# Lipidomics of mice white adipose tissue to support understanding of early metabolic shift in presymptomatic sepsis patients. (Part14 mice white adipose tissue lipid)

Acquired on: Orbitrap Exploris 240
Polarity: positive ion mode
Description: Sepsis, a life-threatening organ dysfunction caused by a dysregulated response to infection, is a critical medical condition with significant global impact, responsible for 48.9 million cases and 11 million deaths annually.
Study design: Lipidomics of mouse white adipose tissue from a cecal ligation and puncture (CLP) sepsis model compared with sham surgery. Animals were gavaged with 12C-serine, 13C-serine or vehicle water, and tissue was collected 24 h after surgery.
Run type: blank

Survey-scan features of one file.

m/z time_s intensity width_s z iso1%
859.630 799 7.1e5 6 - -
766.235 799 6.8e5 5 - -
843.619 799 6.6e5 5 - -
782.355 799 6.6e5 4 - -
839.742 799 6.5e5 7 - -
806.970 799 6.5e5 5 - -
927.689 799 6.2e5 7 - -
792.458 799 6.1e5 8 - -
804.928 799 6.1e5 6 - -
795.142 799 6.0e5 5 - -
839.618 799 6.0e5 11 - -
824.984 799 5.7e5 7 2 63
835.617 799 5.6e5 6 2 121
845.243 799 5.5e5 5 - -
841.494 799 5.5e5 8 - -
892.660 799 5.4e5 10 - -
777.461 799 5.4e5 7 - -
826.857 799 5.3e5 5 - -
817.723 799 5.2e5 7 - -
826.981 799 5.2e5 7 - -
808.261 799 5.2e5 8 3 185
779.017 799 5.1e5 8 - -
881.647 799 5.1e5 4 - -
796.585 799 5.0e5 16 3 92
780.574 799 5.0e5 5 - -
834.116 799 5.0e5 11 - -
795.364 799 4.9e5 5 - -
787.135 799 4.9e5 5 - -
870.763 799 4.9e5 3 - -
834.237 799 4.9e5 7 - -
795.838 799 4.8e5 8 - -
801.339 799 4.8e5 8 - -
778.911 799 4.7e5 12 - -
763.564 799 4.7e5 12 - -
852.500 799 4.7e5 8 - -
767.566 799 4.6e5 10 - -
806.715 799 4.6e5 7 - -
761.228 799 4.5e5 8 - -
854.502 799 4.5e5 5 - -
777.354 799 4.4e5 5 - -
